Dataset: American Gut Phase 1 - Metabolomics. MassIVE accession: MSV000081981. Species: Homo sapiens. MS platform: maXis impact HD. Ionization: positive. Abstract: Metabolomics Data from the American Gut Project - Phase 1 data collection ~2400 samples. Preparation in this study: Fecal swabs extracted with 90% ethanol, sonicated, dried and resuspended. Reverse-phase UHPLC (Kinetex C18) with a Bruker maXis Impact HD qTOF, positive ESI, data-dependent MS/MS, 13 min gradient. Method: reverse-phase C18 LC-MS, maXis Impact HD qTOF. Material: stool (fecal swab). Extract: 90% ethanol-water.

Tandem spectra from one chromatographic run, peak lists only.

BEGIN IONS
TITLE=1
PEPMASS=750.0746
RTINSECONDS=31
129.053 999
130.057 106
132.914 25
277.858 24
312.038 24
340.826 32
393.966 21
438.092 32
545.925 26
602.924 25
622.020 43
644.014 100
645.006 24
645.042 33
660.807 21
END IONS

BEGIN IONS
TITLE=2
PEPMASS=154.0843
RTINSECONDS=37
83.025 489
95.086 550
99.005 408
110.031 876
123.014 510
125.075 856
136.019 999
END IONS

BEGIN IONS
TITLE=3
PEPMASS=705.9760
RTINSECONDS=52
83.020 96
115.038 90
227.990 90
290.929 67
306.243 102
352.028 102
435.966 70
454.991 64
514.463 83
538.818 67
589.156 70
594.439 67
601.999 77
602.054 83
622.017 125
644.009 999
645.014 208
646.028 74
665.971 67
668.496 102
686.971 67
705.980 698
END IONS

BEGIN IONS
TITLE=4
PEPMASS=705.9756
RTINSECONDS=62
102.969 63
291.902 102
292.934 85
337.210 58
341.102 63
373.972 69
388.922 110
406.903 80
416.429 77
434.032 80
446.906 63
521.984 82
538.004 69
582.746 66
602.016 228
622.016 60
622.445 93
623.051 69
632.771 60
644.011 999
646.153 58
705.983 716
END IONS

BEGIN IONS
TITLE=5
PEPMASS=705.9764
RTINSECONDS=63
82.948 68
243.936 66
247.930 57
252.936 54
270.945 45
309.951 49
331.956 47
395.963 64
436.405 64
455.984 82
477.978 61
524.716 61
540.003 75
581.987 52
615.038 49
644.013 999
644.777 61
645.005 87
646.027 219
657.975 104
663.925 57
685.977 47
END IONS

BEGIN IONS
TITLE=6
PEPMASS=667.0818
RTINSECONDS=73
125.996 98
207.046 45
265.943 70
285.951 79
309.132 51
332.872 87
338.909 48
349.967 81
352.036 53
415.970 101
461.015 53
476.830 56
502.951 67
507.868 79
524.825 81
532.259 53
588.465 65
608.204 76
622.024 999
622.868 70
623.050 171
665.274 51
END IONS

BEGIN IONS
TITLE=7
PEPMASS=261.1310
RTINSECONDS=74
90.056 101
109.077 79
131.002 60
161.091 51
184.960 76
200.100 95
233.051 76
242.145 104
261.133 999
END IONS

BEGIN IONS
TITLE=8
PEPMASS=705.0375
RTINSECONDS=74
80.950 69
148.000 75
266.888 60
302.841 81
371.967 72
373.963 72
415.973 81
417.963 60
429.909 72
445.328 87
488.771 60
497.991 57
548.877 81
551.990 60
588.078 57
602.022 283
603.019 93
618.963 75
643.895 96
644.013 999
645.002 129
666.001 75
END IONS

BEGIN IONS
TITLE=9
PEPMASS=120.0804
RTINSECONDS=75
84.959 116
102.091 68
103.054 52
120.082 999
END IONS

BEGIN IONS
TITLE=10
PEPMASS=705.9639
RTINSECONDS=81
83.022 119
120.100 116
123.996 103
204.975 93
223.006 110
269.976 77
270.000 74
288.008 74
289.949 77
296.958 110
300.838 110
446.915 97
477.979 171
482.481 87
492.006 119
579.911 113
601.978 113
602.021 393
603.025 161
644.005 999
645.008 158
665.954 77
END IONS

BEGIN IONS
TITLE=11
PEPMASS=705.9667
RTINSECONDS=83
164.007 42
257.086 54
326.996 50
343.132 48
352.030 42
399.948 54
457.796 60
536.197 50
543.014 50
544.874 48
566.335 40
580.373 43
582.012 40
584.819 43
592.454 45
602.026 90
603.056 42
643.479 56
644.014 999
645.007 166
646.022 85
685.979 45
END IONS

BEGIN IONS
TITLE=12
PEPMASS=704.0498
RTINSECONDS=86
84.080 34
254.922 38
299.035 39
299.913 48
312.110 34
332.065 41
355.998 48
386.879 32
393.965 39
434.958 44
449.954 41
470.745 31
505.823 35
577.965 32
602.028 121
607.776 48
639.031 32
644.011 999
645.011 141
645.537 38
655.985 35
685.978 38
END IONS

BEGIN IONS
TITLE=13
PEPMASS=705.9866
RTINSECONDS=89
214.182 59
245.931 71
249.122 99
288.936 68
300.931 68
351.956 85
354.871 82
421.895 82
426.881 59
491.463 76
530.731 76
547.935 82
602.027 285
622.022 62
623.033 62
632.922 62
644.013 999
645.025 265
657.990 79
685.972 104
689.457 65
705.981 782
END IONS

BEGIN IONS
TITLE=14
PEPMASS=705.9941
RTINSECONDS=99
80.952 44
190.976 35
210.922 36
309.939 36
342.996 46
349.959 38
370.945 36
479.984 36
506.820 47
529.870 35
564.944 49
582.018 36
602.028 190
605.022 35
605.286 50
636.427 52
644.009 999
645.007 151
645.059 50
677.990 66
685.971 47
690.833 38
END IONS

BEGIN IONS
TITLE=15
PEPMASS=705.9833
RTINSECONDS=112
84.069 84
84.914 109
86.908 87
102.970 84
125.870 62
156.946 76
207.990 59
210.916 101
234.057 62
332.020 64
395.966 115
436.719 59
443.771 62
582.032 90
602.027 322
603.033 87
644.015 999
644.898 67
644.956 70
648.473 78
685.966 109
705.974 249
END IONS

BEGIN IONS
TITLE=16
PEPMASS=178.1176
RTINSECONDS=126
84.960 124
96.939 30
119.049 228
128.949 34
130.998 56
146.960 60
150.014 33
158.962 44
159.945 33
167.020 29
169.040 35
178.121 999
END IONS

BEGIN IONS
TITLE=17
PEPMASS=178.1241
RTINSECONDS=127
84.963 175
85.965 60
86.957 146
102.986 50
103.038 99
112.992 47
119.048 365
127.003 97
136.021 97
146.963 47
156.980 68
161.074 78
167.001 57
178.122 999
END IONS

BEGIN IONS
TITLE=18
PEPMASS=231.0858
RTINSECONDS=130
97.986 56
99.116 56
136.937 80
143.035 43
176.936 69
201.920 61
202.095 112
205.138 61
215.092 48
231.083 999
END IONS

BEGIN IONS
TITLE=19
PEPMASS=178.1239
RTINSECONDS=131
84.963 28
91.052 32
119.048 119
125.964 29
126.994 31
132.109 28
149.013 24
149.987 24
169.047 27
174.989 25
178.123 999
END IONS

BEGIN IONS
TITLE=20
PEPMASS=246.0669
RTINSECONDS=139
111.894 999
147.119 808
151.005 914
176.954 638
182.073 383
195.976 723
END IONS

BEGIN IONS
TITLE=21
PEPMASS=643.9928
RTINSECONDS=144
166.998 705
169.027 431
201.131 647
217.103 470
228.976 548
236.090 666
284.929 510
285.092 784
286.896 431
294.130 568
330.152 431
339.056 451
436.160 764
452.033 451
476.003 999
517.959 451
583.481 451
585.178 451
596.404 823
601.662 451
640.986 548
641.507 999
END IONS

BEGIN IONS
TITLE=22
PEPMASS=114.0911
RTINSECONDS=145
90.948 287
114.093 999
END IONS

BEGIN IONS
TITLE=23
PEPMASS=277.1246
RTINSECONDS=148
95.049 25
151.086 32
155.106 22
166.027 22
166.062 41
167.978 22
195.019 37
203.066 25
205.021 24
217.104 21
219.001 25
224.935 29
233.026 38
236.133 23
237.019 29
259.116 332
260.126 21
270.928 28
273.115 22
275.106 26
275.168 25
277.125 999
END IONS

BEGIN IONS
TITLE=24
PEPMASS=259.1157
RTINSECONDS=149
84.083 106
86.096 98
115.956 98
151.120 132
169.071 132
173.976 94
188.127 119
191.078 106
198.040 89
200.097 94
215.058 89
235.998 102
236.987 123
240.071 115
241.076 68
243.083 85
252.954 115
259.114 999
END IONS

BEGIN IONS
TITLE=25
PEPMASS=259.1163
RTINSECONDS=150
86.098 197
115.054 265
123.042 174
132.103 484
171.015 197
172.989 129
185.056 174
186.065 280
199.111 204
207.064 325
213.098 250
214.089 136
214.141 189
229.025 151
229.065 166
233.047 235
236.988 250
241.164 204
257.072 129
259.113 999
END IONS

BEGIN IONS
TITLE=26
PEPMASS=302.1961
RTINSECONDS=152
102.092 999
113.059 263
114.956 219
122.091 368
123.115 806
128.109 210
130.089 184
138.822 263
141.024 184
143.011 201
164.095 237
166.955 210
179.088 289
183.098 228
213.969 254
214.028 289
215.085 184
216.117 237
232.127 201
237.162 237
257.068 263
283.179 193
END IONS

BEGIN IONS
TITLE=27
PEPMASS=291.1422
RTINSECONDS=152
101.056 63
129.102 51
130.064 59
140.010 49
146.077 65
149.067 65
151.071 49
152.051 37
175.075 40
201.131 37
223.021 84
227.198 63
238.928 59
252.913 54
273.090 72
274.049 51
287.929 49
289.086 133
291.145 999
END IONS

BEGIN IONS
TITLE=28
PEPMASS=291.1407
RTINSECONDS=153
90.056 57
129.058 54
183.025 94
187.119 57
188.082 49
220.044 63
232.056 83
239.120 46
245.045 49
246.088 46
248.037 63
273.094 66
273.148 57
280.908 103
289.085 405
289.116 68
289.145 71
291.141 999
END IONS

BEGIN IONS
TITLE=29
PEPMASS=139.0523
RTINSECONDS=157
83.030 70
98.972 45
104.030 36
113.039 59
119.002 65
126.043 49
135.048 79
135.877 77
139.051 999
END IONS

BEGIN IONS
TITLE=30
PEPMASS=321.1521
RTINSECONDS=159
303.142 415
304.146 79
319.135 20
321.152 999
END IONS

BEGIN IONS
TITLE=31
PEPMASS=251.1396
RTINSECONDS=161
121.070 56
121.099 41
132.080 54
133.078 131
135.065 62
136.082 50
137.026 39
138.088 60
156.055 62
166.990 52
175.072 62
191.093 72
206.115 48
207.949 50
215.114 46
232.092 46
232.160 46
233.124 95
234.092 62
234.116 46
235.068 62
251.141 999
END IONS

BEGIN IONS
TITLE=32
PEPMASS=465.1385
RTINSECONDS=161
109.098 64
136.123 56
145.051 43
157.035 60
175.152 67
215.063 45
228.141 47
239.092 84
258.104 60
274.185 49
284.123 52
305.245 47
311.073 49
347.194 54
350.016 45
378.023 52
378.149 82
402.208 49
463.032 47
463.126 71
463.196 47
465.136 999
END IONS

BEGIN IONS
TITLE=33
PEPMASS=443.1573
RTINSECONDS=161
93.073 74
120.090 97
133.103 77
146.113 77
163.030 104
251.082 140
255.120 77
277.095 114
300.031 104
306.162 87
317.066 74
338.892 117
349.184 942
350.183 428
363.023 74
369.232 74
379.199 247
393.193 94
398.936 77
429.112 74
441.215 77
443.154 999
END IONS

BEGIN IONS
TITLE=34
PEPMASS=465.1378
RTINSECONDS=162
119.091 34
131.078 37
133.087 61
143.036 69
201.058 42
209.079 38
225.011 65
229.051 43
232.101 51
239.084 56
247.132 38
251.184 43
267.028 34
284.185 61
291.066 37
305.147 45
356.123 37
381.890 37
386.153 36
400.226 47
459.261 41
465.138 999
END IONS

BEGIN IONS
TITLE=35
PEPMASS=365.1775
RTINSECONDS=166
119.007 27
149.026 27
186.008 22
189.042 23
202.948 28
229.051 19
257.140 32
287.060 21
289.137 26
300.112 22
321.123 39
329.100 21
333.150 23
336.032 27
339.049 20
345.077 21
347.167 259
348.180 51
353.011 26
361.136 28
363.163 96
365.177 999
END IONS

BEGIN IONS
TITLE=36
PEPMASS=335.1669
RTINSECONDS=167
89.060 35
110.969 31
124.085 26
132.101 67
133.060 26
142.079 26
189.060 33
203.049 39
219.076 34
227.198 32
255.234 30
275.110 107
278.004 37
288.186 36
293.015 30
303.143 308
304.144 56
310.024 31
314.867 44
333.117 748
333.162 43
335.167 999
END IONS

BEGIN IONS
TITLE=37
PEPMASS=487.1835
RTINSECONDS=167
171.114 103
178.986 82
263.109 147
267.051 91
269.117 88
301.155 80
311.079 112
317.166 88
319.136 85
321.123 103
337.710 127
349.191 124
365.144 141
371.245 100
383.157 97
393.211 999
394.225 82
407.185 115
423.073 97
423.213 109
485.347 118
487.185 619
END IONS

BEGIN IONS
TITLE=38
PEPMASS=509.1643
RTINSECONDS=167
76.972 65
97.024 76
107.068 61
118.901 63
131.006 82
133.026 61
164.970 65
195.060 76
221.133 63
227.090 65
241.013 72
243.124 72
271.862 63
305.145 63
315.190 61
349.182 87
427.145 61
429.165 196
489.207 65
495.222 76
507.175 91
509.167 999
END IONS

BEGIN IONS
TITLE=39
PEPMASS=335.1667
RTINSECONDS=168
97.064 66
117.055 68
132.968 66
133.102 50
156.079 70
178.092 52
180.081 54
196.047 58
228.206 56
240.137 120
243.075 56
263.131 66
277.089 70
289.058 68
299.897 70
303.144 491
306.926 56
317.000 60
319.261 52
333.114 326
333.147 128
335.170 999
END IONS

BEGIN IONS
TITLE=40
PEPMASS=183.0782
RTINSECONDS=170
117.046 7
121.036 6
125.031 7
126.045 16
127.047 6
135.058 7
139.052 58
139.183 8
141.948 9
143.003 8
145.018 22
148.059 40
160.845 7
160.949 7
161.064 176
161.093 6
161.188 7
163.028 31
174.074 7
179.023 11
181.038 38
183.078 999
END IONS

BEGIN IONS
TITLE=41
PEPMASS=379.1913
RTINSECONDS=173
93.075 48
133.090 34
196.920 36
207.051 32
229.082 56
231.128 37
269.078 32
271.112 34
277.099 94
288.136 32
305.927 45
317.108 42
319.135 275
321.140 33
335.149 39
347.162 58
347.189 33
349.062 38
349.191 32
377.090 48
377.141 999
379.191 881
END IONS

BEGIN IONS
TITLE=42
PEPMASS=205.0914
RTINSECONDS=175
100.989 5
114.047 5
126.044 12
135.043 7
139.052 44
144.914 5
145.017 18
148.059 38
152.066 8
160.058 13
161.067 126
162.074 8
163.026 31
172.097 6
174.069 6
179.021 5
181.037 29
183.079 162
184.079 7
189.043 26
196.083 9
205.092 999
END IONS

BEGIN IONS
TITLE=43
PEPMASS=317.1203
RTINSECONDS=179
111.040 85
123.080 85
130.997 65
158.114 62
161.131 93
163.080 68
184.047 96
198.047 71
208.083 127
213.973 93
215.104 105
233.095 65
237.145 82
243.126 65
251.066 85
256.079 79
271.197 85
273.121 82
291.092 71
315.139 119
315.282 91
317.120 999
END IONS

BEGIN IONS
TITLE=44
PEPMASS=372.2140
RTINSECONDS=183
80.060 46
89.058 380
129.051 39
133.083 330
160.982 42
161.083 68
170.128 52
177.116 314
201.072 50
213.012 43
257.103 57
259.121 82
266.160 43
283.179 68
289.112 52
324.019 41
327.134 41
327.201 999
328.202 138
355.197 792
356.202 230
357.207 54
END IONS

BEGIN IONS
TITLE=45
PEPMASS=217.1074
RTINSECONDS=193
97.064 119
101.058 80
105.070 41
143.016 48
155.073 53
164.112 70
166.947 58
173.082 104
181.119 46
183.102 58
186.051 44
190.076 51
217.105 999
END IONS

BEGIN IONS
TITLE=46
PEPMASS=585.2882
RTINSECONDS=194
481.263 12
583.179 12
583.295 513
585.288 999
END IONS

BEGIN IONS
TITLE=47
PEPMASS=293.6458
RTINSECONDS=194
89.060 221
145.017 204
152.060 81
161.062 143
163.028 224
181.039 66
183.078 101
189.042 192
196.087 167
205.094 120
207.053 445
218.101 185
225.063 92
227.104 152
233.070 333
240.114 164
249.117 258
251.082 524
262.127 96
271.134 999
277.096 303
278.093 110
END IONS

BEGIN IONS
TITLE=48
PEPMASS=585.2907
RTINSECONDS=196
525.288 105
526.291 34
583.294 999
585.292 141
END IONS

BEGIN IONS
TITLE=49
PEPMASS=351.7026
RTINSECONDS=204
89.060 999
90.064 75
133.086 578
134.090 49
144.077 457
166.090 664
167.094 23
175.093 42
177.113 332
178.114 35
188.104 324
189.106 23
210.115 96
221.142 82
222.143 26
232.130 63
239.152 22
265.165 44
283.177 57
309.189 22
329.186 26
351.701 45
END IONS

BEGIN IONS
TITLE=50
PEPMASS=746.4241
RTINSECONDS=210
133.086 16
742.467 50
743.476 19
746.424 999
END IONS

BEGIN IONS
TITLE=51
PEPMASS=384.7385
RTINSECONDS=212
80.055 176
87.045 64
89.060 999
90.063 38
91.076 25
102.068 191
111.075 25
124.081 196
131.070 43
133.086 956
134.088 54
142.092 20
146.094 84
155.099 222
164.105 47
168.108 50
177.112 460
178.114 38
199.127 102
221.139 129
END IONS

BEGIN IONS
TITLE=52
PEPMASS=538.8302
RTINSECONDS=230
80.055 78
87.045 216
89.061 840
91.067 47
102.068 210
124.081 222
131.072 64
133.086 999
134.088 64
146.094 69
155.099 320
156.100 54
175.094 79
177.112 911
186.119 52
199.126 279
221.137 358
239.152 52
243.153 157
265.164 109
283.175 80
287.181 47
END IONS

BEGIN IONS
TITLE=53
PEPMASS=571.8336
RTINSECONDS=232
87.045 75
89.060 999
117.094 69
124.083 98
133.086 890
144.077 184
155.102 94
166.092 228
177.113 546
178.116 95
188.104 171
199.127 151
210.116 126
221.139 372
232.129 199
243.155 174
254.144 158
265.166 75
397.242 59
568.863 62
569.344 59
571.836 66
END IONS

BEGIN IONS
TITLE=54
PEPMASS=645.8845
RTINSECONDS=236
87.047 60
89.060 370
117.089 42
133.085 512
144.078 121
166.090 62
177.113 296
210.117 113
221.139 138
232.133 65
254.140 74
265.166 70
276.155 59
634.894 187
635.400 111
635.896 105
637.373 234
637.880 206
638.373 98
643.412 348
643.910 237
645.886 999
END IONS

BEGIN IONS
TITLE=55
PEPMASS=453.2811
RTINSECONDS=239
80.055 255
87.045 74
89.059 973
102.068 260
107.072 61
124.079 196
131.072 51
133.085 999
134.092 91
144.077 196
146.095 281
155.100 577
166.091 154
168.107 123
175.098 52
177.113 624
188.105 200
190.118 66
199.126 215
221.141 211
243.153 62
309.182 53
END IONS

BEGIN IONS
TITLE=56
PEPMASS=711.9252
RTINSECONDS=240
80.053 55
89.059 317
133.087 594
134.085 44
144.075 62
155.100 76
177.112 150
188.101 54
196.088 43
210.119 129
221.140 102
283.175 66
309.180 45
567.292 54
700.938 189
701.432 146
701.939 52
703.415 219
703.907 137
709.444 579
709.953 322
711.926 999
END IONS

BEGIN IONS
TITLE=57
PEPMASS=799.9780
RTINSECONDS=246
80.055 88
87.044 67
89.062 355
90.064 72
133.085 347
144.079 102
166.090 165
177.115 239
281.109 57
345.793 54
353.214 69
481.186 65
771.451 58
782.975 59
788.986 134
789.486 66
791.478 166
791.969 63
792.465 95
797.503 463
798.000 245
799.975 999
END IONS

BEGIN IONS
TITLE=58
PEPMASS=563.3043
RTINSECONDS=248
87.045 35
89.060 265
102.068 32
124.082 30
131.072 48
133.087 260
144.077 24
146.098 22
155.100 49
166.090 71
168.105 41
177.114 145
178.116 25
188.103 51
199.130 48
210.117 68
221.138 101
232.133 43
243.151 26
276.160 29
309.190 24
563.304 999
END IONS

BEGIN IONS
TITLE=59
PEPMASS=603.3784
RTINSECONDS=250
89.060 175
125.098 54
133.087 113
166.089 23
177.115 55
197.115 44
215.128 999
216.132 151
221.137 37
241.144 33
259.155 202
303.179 153
304.187 38
347.206 77
391.238 28
567.340 175
568.338 28
585.345 163
586.345 45
601.336 127
601.671 96
603.378 237
END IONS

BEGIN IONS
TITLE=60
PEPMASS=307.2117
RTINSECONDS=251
118.997 105
121.014 282
137.007 348
139.022 59
153.005 458
155.018 294
156.015 49
171.015 796
172.015 96
173.015 46
205.109 53
215.129 45
221.104 42
223.117 368
224.118 65
239.113 165
240.110 49
271.204 44
278.058 43
299.113 53
305.158 147
307.211 999
END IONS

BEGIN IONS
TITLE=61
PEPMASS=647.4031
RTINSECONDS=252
89.060 124
125.094 36
133.087 213
177.113 68
180.107 21
189.115 28
197.116 46
215.128 999
216.132 108
259.154 155
303.182 114
347.209 32
611.368 119
612.368 34
629.373 191
630.376 58
645.289 29
647.401 328
END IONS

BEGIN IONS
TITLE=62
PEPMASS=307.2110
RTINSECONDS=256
118.997 44
121.013 167
122.014 42
137.010 288
139.022 49
153.004 217
154.003 41
155.019 280
156.019 35
171.013 542
172.014 130
178.037 27
180.096 31
205.113 27
205.207 28
223.118 392
224.121 71
239.115 87
289.199 42
291.200 25
305.162 65
307.212 999
END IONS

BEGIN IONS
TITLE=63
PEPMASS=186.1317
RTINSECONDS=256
75.028 51
93.035 48
109.102 21
127.092 109
145.104 174
163.116 999
164.118 80
181.126 486
182.129 43
186.130 242
END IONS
